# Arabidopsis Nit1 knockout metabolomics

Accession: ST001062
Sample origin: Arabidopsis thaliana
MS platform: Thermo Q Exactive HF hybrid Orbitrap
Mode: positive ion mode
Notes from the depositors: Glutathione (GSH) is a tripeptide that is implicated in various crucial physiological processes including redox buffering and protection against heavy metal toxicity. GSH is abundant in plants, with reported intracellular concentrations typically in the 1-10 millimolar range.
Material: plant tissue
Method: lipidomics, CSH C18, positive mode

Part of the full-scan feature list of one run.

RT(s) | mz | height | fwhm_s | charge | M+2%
264 | 949.588 | 1.2e6 | 4 | 1 | -
264 | 359.316 | 3.4e5 | 9 | - | -
264 | 587.505 | 3.2e5 | 3 | - | -
265 | 935.572 | 2.5e6 | 3 | 1 | 18
265 | 258.098 | 5.1e5 | 10 | - | -
265 | 728.524 | 4.6e5 | 4 | 1 | -
265 | 129.102 | 3.6e5 | 6 | - | -
265 | 195.158 | 3.1e5 | 5 | - | -
265 | 324.217 | 2.3e6 | 6 | 1 | -
265 | 785.519 | 1.9e6 | 3 | 1 | -
265 | 236.168 | 1.8e6 | 14 | 1 | -
265 | 905.580 | 1.6e6 | 3 | 1 | -
265 | 601.520 | 1.6e6 | 3 | 1 | 10
265 | 878.577 | 1.2e6 | 3 | 1 | 22
265 | 911.572 | 1.2e6 | 3 | 1 | 17
265 | 771.504 | 1.1e6 | 8 | 1 | -
265 | 350.255 | 7.3e5 | 9 | 1 | -
265 | 861.550 | 7.2e5 | 3 | - | -
265 | 883.532 | 6.3e5 | 3 | 1 | -
265 | 242.121 | 5.2e5 | 11 | - | -
265 | 247.167 | 5.1e5 | 10 | - | -
265 | 716.230 | 4.8e5 | 2 | 1 | 47
265 | 961.586 | 3.9e5 | 3 | 1 | -
265 | 813.493 | 3.2e5 | 4 | 1 | -
266 | 782.498 | 1.7e6 | 2 | 1 | 10
266 | 769.490 | 1.4e6 | 4 | - | -
266 | 300.145 | 1.1e6 | 12 | - | -
266 | 156.113 | 8.7e5 | 11 | 1 | -
266 | 436.343 | 6.7e5 | 5 | 1 | -
266 | 159.011 | 5.6e5 | 10 | - | -
266 | 804.477 | 4.2e5 | 2 | - | -
266 | 959.572 | 3.9e5 | 3 | 1 | -
266 | 191.071 | 3.6e5 | 7 | - | -
266 | 700.493 | 3.0e6 | 4 | 1 | -
266 | 808.550 | 2.7e6 | 3 | 1 | 15
266 | 301.141 | 2.4e6 | 4 | 1 | -
266 | 366.264 | 8.2e5 | 11 | 1 | -
266 | 413.267 | 5.6e5 | 5 | 1 | -
266 | 228.105 | 4.5e5 | 8 | - | -
267 | 404.779 | 3.5e6 | 3 | 2 | -
267 | 722.475 | 5.3e5 | 3 | 1 | -
267 | 338.342 | 3.2e5 | 8 | - | -
267 | 693.448 | 3.2e5 | 4 | - | -
268 | 767.508 | 1.4e6 | 2 | 1 | -
268 | 131.163 | 1.3e6 | 8 | - | -
268 | 749.510 | 9.1e5 | 2 | - | -
268 | 200.074 | 6.8e5 | 10 | - | -
268 | 563.468 | 6.6e5 | 3 | 1 | -
268 | 281.165 | 5.4e5 | 10 | - | -
268 | 867.529 | 4.3e5 | 2 | - | -
268 | 762.554 | 3.7e6 | 3 | 1 | -
268 | 862.572 | 3.5e6 | 3 | 1 | 18
268 | 666.546 | 8.3e5 | 2 | 1 | -
268 | 187.058 | 5.3e5 | 8 | - | -
268 | 770.579 | 4.4e5 | 3 | 1 | -
268 | 214.109 | 3.8e5 | 6 | - | -
268 | 791.482 | 3.8e5 | 2 | - | -
268 | 308.208 | 3.6e5 | 8 | - | -
268 | 561.488 | 3.6e5 | 3 | - | -
269 | 531.408 | 1.6e6 | 3 | 1 | -
269 | 903.565 | 7.1e5 | 6 | 1 | -
269 | 630.511 | 3.7e5 | 6 | - | -
269 | 601.425 | 3.2e5 | 3 | - | -
269 | 714.507 | 1.8e6 | 8 | - | -
269 | 788.546 | 1.1e6 | 3 | 1 | -
269 | 599.505 | 9.6e5 | 4 | 1 | -
269 | 478.390 | 5.2e5 | 9 | - | -
269 | 585.452 | 5.0e5 | 4 | - | -
269 | 209.081 | 4.4e5 | 3 | - | -
269 | 1048.723 | 3.7e5 | 2 | - | -
269 | 586.455 | 3.2e5 | 3 | - | -
270 | 881.523 | 2.7e6 | 3 | 1 | 29
270 | 191.133 | 1.7e6 | 3 | - | -
270 | 726.507 | 1.2e6 | 5 | 1 | -
270 | 191.138 | 1.2e6 | 3 | - | -
270 | 791.555 | 1.1e6 | 3 | - | -
270 | 834.624 | 9.8e5 | 3 | 1 | -
270 | 143.877 | 9.3e5 | 3 | - | -
270 | 698.502 | 8.2e5 | 3 | 1 | -
270 | 903.491 | 8.2e5 | 3 | 1 | -
270 | 191.383 | 7.4e5 | 3 | - | -
270 | 144.124 | 6.1e5 | 3 | - | -
270 | 186.876 | 4.8e5 | 3 | - | -
270 | 191.389 | 4.7e5 | 3 | - | -
270 | 417.241 | 4.7e5 | 3 | - | -
270 | 144.128 | 4.5e5 | 3 | - | -
270 | 214.106 | 4.0e5 | 7 | - | -
270 | 144.175 | 3.8e5 | 9 | - | -
270 | 143.873 | 1.4e6 | 3 | - | -
270 | 906.617 | 6.0e5 | 3 | 1 | -
270 | 467.277 | 4.1e5 | 3 | - | -
270 | 425.799 | 3.5e5 | 3 | - | -
270 | 429.373 | 3.5e5 | 3 | - | -
271 | 849.587 | 1.7e6 | 3 | 1 | -
271 | 970.648 | 1.3e6 | 3 | 1 | -
271 | 424.794 | 8.4e5 | 4 | 2 | -
271 | 626.537 | 3.9e5 | 2 | - | -
271 | 785.470 | 3.7e5 | 4 | - | -
271 | 919.558 | 3.5e5 | 6 | - | -
271 | 397.347 | 2.9e6 | 3 | 1 | -
271 | 786.506 | 2.0e6 | 5 | 1 | -
271 | 214.080 | 1.0e6 | 9 | - | -
271 | 861.551 | 1.0e6 | 3 | 1 | -
271 | 659.434 | 4.1e5 | 4 | 2 | -
271 | 146.064 | 3.7e5 | 10 | - | -
271 | 860.627 | 3.6e5 | 2 | - | -
271 | 601.520 | 3.6e6 | 3 | 1 | -
271 | 878.578 | 2.3e6 | 3 | 1 | 14
271 | 784.556 | 1.8e6 | 3 | 1 | 15
271 | 476.410 | 1.0e6 | 2 | 1 | -
271 | 806.578 | 9.8e5 | 2 | 1 | -
271 | 646.426 | 6.1e5 | 4 | 2 | -
271 | 812.581 | 5.8e5 | 3 | - | -
271 | 806.535 | 5.1e5 | 5 | 1 | -
271 | 909.501 | 5.1e5 | 2 | - | -
271 | 459.383 | 3.4e5 | 2 | - | -
271 | 734.580 | 3.4e5 | 2 | - | -
272 | 219.048 | 7.5e5 | 10 | - | -
272 | 796.596 | 2.6e6 | 2 | - | -
272 | 233.112 | 5.0e5 | 3 | - | -
272 | 301.141 | 4.6e5 | 2 | - | -
272 | 672.441 | 3.6e5 | 3 | - | -
273 | 337.274 | 2.1e6 | 3 | - | -
273 | 774.564 | 9.3e5 | 2 | - | -
273 | 938.591 | 8.8e5 | 2 | - | -
273 | 751.535 | 5.5e5 | 2 | - | -
273 | 571.472 | 2.4e6 | 3 | 1 | -
273 | 309.243 | 1.5e6 | 3 | - | -
273 | 563.468 | 1.2e6 | 2 | 1 | -
273 | 311.258 | 7.8e5 | 4 | - | -
273 | 192.142 | 7.4e5 | 3 | - | -
273 | 715.510 | 7.2e5 | 3 | - | -
273 | 192.388 | 5.3e5 | 4 | - | -
274 | 385.347 | 2.1e6 | 3 | - | -
274 | 192.137 | 1.3e6 | 3 | - | -
274 | 756.180 | 1.8e6 | 4 | - | -
274 | 189.637 | 2.3e6 | 3 | - | -
274 | 189.642 | 1.5e6 | 3 | - | -
274 | 750.871 | 1.4e6 | 3 | - | -
274 | 767.872 | 9.0e5 | 2 | - | -
274 | 171.149 | 4.3e5 | 12 | - | -
275 | 756.951 | 1.4e6 | 4 | - | -
276 | 233.153 | 3.3e6 | 3 | - | -
276 | 233.161 | 2.2e6 | 4 | - | -
276 | 233.405 | 1.8e6 | 3 | - | -
276 | 782.177 | 1.9e6 | 4 | - | -
276 | 125.000 | 1.1e6 | 5 | - | -
276 | 233.411 | 8.3e5 | 4 | - | -
276 | 215.088 | 7.0e5 | 4 | - | -
277 | 196.140 | 2.2e6 | 4 | - | -
277 | 786.530 | 1.9e6 | 3 | 1 | -
277 | 782.975 | 1.5e6 | 3 | - | -
278 | 891.563 | 1.5e6 | 2 | - | -
278 | 782.987 | 1.2e6 | 3 | - | -
278 | 750.564 | 1.7e6 | 2 | - | -
279 | 570.510 | 2.1e6 | 3 | 1 | -
279 | 826.595 | 1.3e6 | 3 | 1 | -
279 | 413.802 | 9.2e5 | 3 | - | -
279 | 339.290 | 6.1e5 | 3 | - | -
279 | 806.533 | 1.0e6 | 2 | - | -
280 | 963.604 | 2.7e6 | 4 | 1 | 29
280 | 198.647 | 2.6e6 | 2 | - | -
280 | 198.892 | 2.1e6 | 3 | - | -
280 | 198.898 | 1.3e6 | 2 | - | -
280 | 336.262 | 1.3e6 | 2 | - | -
280 | 821.589 | 2.3e6 | 3 | - | -
280 | 777.552 | 1.9e6 | 2 | 1 | -
280 | 892.566 | 6.5e5 | 5 | - | -
280 | 153.872 | 6.0e5 | 2 | - | -
280 | 137.370 | 5.8e5 | 2 | - | -
281 | 718.539 | 3.1e6 | 3 | 1 | -
281 | 790.560 | 2.2e6 | 3 | 1 | -
281 | 601.520 | 1.5e6 | 3 | 1 | -
281 | 743.485 | 1.2e6 | 3 | - | -
281 | 815.507 | 7.9e5 | 3 | - | -
281 | 850.597 | 7.3e5 | 2 | - | -
281 | 793.567 | 7.2e5 | 5 | - | -
281 | 864.658 | 6.6e5 | 2 | - | -
281 | 179.139 | 6.4e5 | 2 | - | -
281 | 279.151 | 5.2e5 | 4 | - | -
281 | 324.217 | 1.3e6 | 3 | 1 | -
281 | 281.165 | 7.5e5 | 2 | - | -
281 | 773.529 | 5.0e5 | 3 | - | -
281 | 179.143 | 3.4e5 | 2 | - | -
282 | 163.133 | 1.6e6 | 20 | - | -
282 | 920.562 | 5.4e5 | 4 | - | -
282 | 301.141 | 3.7e5 | 1 | - | -
282 | 214.033 | 3.4e5 | 2 | - | -
282 | 778.540 | 3.3e5 | 3 | - | -
282 | 219.048 | 7.0e5 | 4 | - | -
282 | 681.473 | 5.0e5 | 2 | - | -
283 | 736.491 | 2.1e6 | 4 | 1 | -
283 | 874.640 | 1.3e6 | 3 | 1 | -
283 | 769.499 | 3.9e5 | 3 | - | -
283 | 160.023 | 7.0e5 | 5 | - | -
283 | 142.004 | 3.6e5 | 5 | - | -
283 | 179.125 | 5.0e5 | 3 | - | -
284 | 178.629 | 3.4e6 | 3 | - | -
284 | 573.488 | 3.0e6 | 3 | 1 | -
284 | 178.874 | 2.1e6 | 3 | - | -
284 | 768.555 | 1.5e6 | 4 | - | -
284 | 178.879 | 1.3e6 | 3 | - | -
284 | 202.143 | 8.6e5 | 3 | - | -
284 | 202.149 | 4.6e5 | 3 | - | -
284 | 202.394 | 3.7e5 | 3 | - | -
285 | 185.127 | 3.6e6 | 3 | 2 | -
285 | 185.378 | 1.7e6 | 3 | - | -
285 | 754.539 | 2.2e6 | 3 | 1 | -
285 | 185.133 | 2.2e6 | 3 | - | -
285 | 599.503 | 1.8e6 | 3 | 1 | -
285 | 185.384 | 1.0e6 | 3 | - | -
285 | 886.617 | 6.7e5 | 2 | - | -
285 | 569.436 | 3.8e6 | 3 | 1 | 12
285 | 577.519 | 3.6e6 | 4 | 1 | -
285 | 854.576 | 2.2e6 | 4 | 1 | -
285 | 837.550 | 1.0e6 | 4 | - | -
285 | 706.538 | 6.1e5 | 2 | - | -
285 | 886.557 | 4.6e5 | 3 | - | -
285 | 735.016 | 4.1e5 | 2 | - | -
286 | 989.619 | 1.5e6 | 3 | 1 | 24
286 | 704.524 | 8.2e5 | 3 | 1 | -
286 | 159.011 | 6.2e5 | 12 | - | -
286 | 860.604 | 5.4e5 | 2 | 1 | -
286 | 759.564 | 3.8e5 | 2 | - | -
286 | 359.316 | 3.2e5 | 13 | - | -
286 | 425.802 | 8.3e5 | 5 | 2 | -
287 | 641.515 | 1.9e6 | 3 | 1 | 25
287 | 841.524 | 5.2e5 | 1 | 1 | -
287 | 304.209 | 3.3e5 | 3 | - | -
287 | 762.505 | 3.9e6 | 4 | 1 | -
287 | 392.288 | 1.8e6 | 18 | - | -
287 | 923.517 | 1.4e6 | 3 | 1 | 42
287 | 838.556 | 8.1e5 | 4 | 1 | -
287 | 369.352 | 4.2e5 | 3 | - | -
287 | 589.520 | 4.0e5 | 3 | - | -
287 | 824.580 | 3.4e5 | 3 | - | -
288 | 903.564 | 2.3e6 | 4 | 1 | 25
288 | 395.368 | 7.9e5 | 3 | 1 | -
288 | 910.543 | 7.3e5 | 3 | 1 | -
288 | 436.342 | 6.3e5 | 8 | 1 | -
288 | 258.098 | 5.1e5 | 11 | - | -
288 | 909.539 | 4.9e5 | 2 | - | -
288 | 308.208 | 3.8e5 | 9 | - | -
288 | 712.493 | 3.3e5 | 4 | - | -
288 | 601.426 | 3.2e5 | 2 | - | -
288 | 214.148 | 3.1e5 | 8 | - | -
289 | 324.217 | 2.0e6 | 10 | - | -
289 | 187.062 | 9.2e5 | 11 | - | -
289 | 799.534 | 8.2e5 | 4 | 1 | -
289 | 769.488 | 8.1e5 | 3 | 1 | -
289 | 760.595 | 7.1e5 | 3 | 1 | -
289 | 784.489 | 6.6e5 | 3 | 1 | -
289 | 937.587 | 5.5e5 | 3 | 1 | 55
289 | 797.519 | 5.4e5 | 2 | 1 | -
289 | 769.566 | 3.8e5 | 2 | - | -
289 | 921.570 | 3.8e5 | 9 | - | -
289 | 787.534 | 3.5e6 | 2 | 1 | 11
289 | 700.574 | 1.9e6 | 4 | 1 | 18
289 | 301.141 | 1.7e6 | 7 | 1 | -
289 | 722.556 | 1.4e6 | 2 | 1 | -
289 | 366.264 | 1.2e6 | 12 | 1 | -
289 | 773.519 | 1.0e6 | 2 | 1 | -
289 | 864.589 | 6.8e5 | 3 | 1 | -
289 | 928.492 | 5.5e5 | 2 | 1 | -
289 | 748.550 | 5.0e5 | 4 | 1 | -
289 | 963.621 | 4.6e5 | 3 | 1 | 48
289 | 567.421 | 4.4e5 | 4 | 1 | -
289 | 880.593 | 4.0e5 | 2 | - | -
289 | 702.508 | 3.8e6 | 4 | 1 | -
289 | 236.168 | 1.7e6 | 12 | - | -
289 | 300.145 | 9.2e5 | 12 | - | -
289 | 927.489 | 5.7e5 | 2 | - | -
289 | 724.491 | 4.4e5 | 2 | - | -
289 | 413.267 | 3.9e5 | 6 | - | -
290 | 214.102 | 1.2e6 | 18 | - | -
290 | 144.175 | 3.6e5 | 13 | - | -
290 | 214.071 | 3.6e5 | 4 | - | -
290 | 214.033 | 3.4e5 | 14 | - | -
290 | 214.080 | 1.1e6 | 6 | - | -
290 | 206.090 | 7.7e5 | 16 | - | -
290 | 233.112 | 5.5e5 | 12 | - | -
291 | 411.363 | 1.2e6 | 3 | 1 | -
291 | 883.538 | 2.1e6 | 2 | 1 | -
291 | 744.563 | 1.3e6 | 3 | 1 | 13
291 | 748.612 | 8.0e5 | 6 | - | -
291 | 767.483 | 7.0e5 | 3 | 1 | -
291 | 749.518 | 5.9e5 | 3 | 1 | -
291 | 247.167 | 4.8e5 | 20 | - | -
291 | 660.443 | 4.6e5 | 5 | 2 | -
291 | 209.081 | 4.4e5 | 7 | - | -
291 | 810.563 | 3.7e5 | 2 | 1 | -
291 | 429.373 | 3.6e5 | 5 | 1 | -
291 | 137.873 | 3.4e5 | 3 | - | -
292 | 908.632 | 1.0e6 | 3 | 1 | 26
292 | 192.639 | 6.0e5 | 3 | - | -
292 | 944.647 | 4.0e5 | 3 | 1 | -
292 | 491.457 | 3.6e5 | 2 | - | -
292 | 192.645 | 3.5e5 | 3 | - | -
292 | 214.099 | 1.2e6 | 8 | - | -
292 | 350.255 | 6.7e5 | 18 | - | -
292 | 214.106 | 5.9e5 | 6 | - | -
292 | 242.121 | 5.7e5 | 13 | - | -
292 | 325.221 | 4.0e5 | 10 | - | -
292 | 891.564 | 1.8e6 | 3 | 1 | 19
292 | 613.266 | 1.5e6 | 3 | 1 | 14
292 | 792.556 | 1.4e6 | 4 | - | -
292 | 913.588 | 1.3e6 | 3 | 1 | 27
292 | 478.390 | 6.4e5 | 10 | - | -
292 | 569.436 | 5.0e5 | 3 | 1 | -
292 | 171.149 | 4.4e5 | 18 | - | -
292 | 276.199 | 3.4e5 | 11 | - | -
293 | 850.597 | 3.1e6 | 4 | 1 | 16
293 | 604.495 | 2.5e6 | 3 | 1 | -
293 | 920.562 | 7.3e5 | 6 | - | -
293 | 188.055 | 5.2e5 | 10 | - | -
293 | 426.304 | 5.0e5 | 3 | 2 | -
293 | 923.517 | 4.7e5 | 3 | 1 | -
293 | 191.071 | 4.5e5 | 2 | - | -
293 | 818.568 | 3.6e5 | 3 | 1 | -
293 | 416.365 | 3.2e5 | 3 | - | -
293 | 880.592 | 3.0e6 | 4 | 1 | 13
293 | 863.565 | 1.4e6 | 4 | 1 | -
293 | 869.544 | 9.0e5 | 4 | 1 | 33
293 | 183.135 | 5.6e5 | 5 | - | -
293 | 129.102 | 4.1e5 | 10 | - | -
293 | 183.140 | 3.6e5 | 5 | - | -
293 | 800.656 | 3.4e5 | 6 | - | -
294 | 200.074 | 6.8e5 | 17 | - | -
294 | 214.074 | 5.1e5 | 9 | - | -
294 | 187.058 | 5.0e5 | 11 | - | -
294 | 583.415 | 4.2e5 | 4 | - | -
294 | 793.498 | 4.2e5 | 3 | 1 | -
295 | 786.573 | 1.1e6 | 3 | 1 | 16
295 | 214.080 | 9.6e5 | 2 | - | -
295 | 156.113 | 9.1e5 | 12 | - | -
295 | 794.592 | 3.4e6 | 2 | 1 | -
295 | 798.592 | 2.6e6 | 5 | 1 | -
295 | 951.585 | 2.3e6 | 2 | 1 | -
295 | 404.778 | 1.2e6 | 4 | 2 | -
295 | 191.636 | 9.3e5 | 3 | 2 | -
295 | 793.565 | 9.2e5 | 5 | - | -
295 | 901.549 | 7.3e5 | 3 | 1 | -
295 | 144.381 | 6.9e5 | 2 | - | -
295 | 809.553 | 6.8e5 | 3 | - | -
295 | 836.637 | 6.7e5 | 3 | 1 | -
295 | 392.778 | 5.0e5 | 3 | - | -
295 | 787.489 | 4.4e5 | 2 | - | -
295 | 144.628 | 4.4e5 | 2 | - | -
295 | 383.331 | 4.4e5 | 3 | - | -
295 | 765.535 | 4.1e5 | 7 | - | -
295 | 191.887 | 4.0e5 | 3 | - | -
295 | 967.578 | 3.9e5 | 4 | - | -
295 | 785.552 | 3.5e5 | 2 | - | -
295 | 747.609 | 1.4e6 | 6 | - | -
295 | 919.559 | 1.2e6 | 6 | - | -
295 | 144.377 | 1.1e6 | 3 | - | -
295 | 972.663 | 6.7e5 | 3 | 1 | -
295 | 813.549 | 6.4e5 | 1 | - | -
295 | 191.642 | 5.8e5 | 3 | - | -
295 | 228.105 | 5.4e5 | 11 | - | -
295 | 886.555 | 5.4e5 | 4 | 1 | -
295 | 740.521 | 5.3e5 | 3 | - | -
295 | 551.424 | 4.3e5 | 3 | - | -
296 | 744.564 | 2.4e6 | 3 | 1 | -
296 | 903.564 | 2.2e6 | 2 | 1 | -
296 | 728.524 | 1.6e6 | 3 | - | -
296 | 775.533 | 4.1e5 | 2 | - | -
296 | 212.074 | 3.9e5 | 11 | - | -
297 | 784.548 | 6.0e5 | 4 | - | -
297 | 770.059 | 1.5e6 | 2 | - | -
297 | 466.535 | 1.0e6 | 2 | - | -
297 | 885.480 | 9.1e5 | 2 | - | -
298 | 190.146 | 2.5e6 | 3 | - | -
298 | 125.000 | 2.0e6 | 2 | - | -
298 | 759.956 | 1.8e6 | 2 | - | -
298 | 769.940 | 6.4e5 | 2 | - | -
298 | 190.391 | 6.1e5 | 3 | - | -
298 | 311.258 | 1.7e6 | 3 | - | -
299 | 764.356 | 2.1e6 | 2 | - | -
299 | 733.913 | 1.2e6 | 2 | - | -
299 | 233.664 | 8.1e5 | 3 | - | -
299 | 215.088 | 7.9e5 | 2 | - | -
299 | 233.909 | 5.9e5 | 3 | - | -
299 | 593.515 | 2.2e6 | 4 | 1 | -
299 | 233.658 | 1.4e6 | 4 | - | -
299 | 613.483 | 5.3e5 | 2 | - | -
300 | 304.209 | 2.0e6 | 3 | - | -
300 | 788.546 | 2.1e6 | 5 | 1 | -
301 | 887.496 | 3.1e6 | 3 | 1 | 37
301 | 900.634 | 1.7e6 | 3 | - | -
301 | 782.567 | 1.5e6 | 3 | 1 | -
301 | 339.290 | 1.3e6 | 2 | - | -
301 | 574.492 | 1.0e6 | 6 | - | -
301 | 309.243 | 9.8e5 | 2 | - | -
301 | 939.516 | 1.3e6 | 3 | 1 | -
302 | 728.524 | 3.3e6 | 4 | 1 | 15
302 | 214.101 | 1.3e6 | 4 | - | -
302 | 536.166 | 6.1e5 | 2 | - | -
302 | 923.518 | 1.9e6 | 3 | 1 | -
302 | 160.023 | 6.8e5 | 3 | - | -
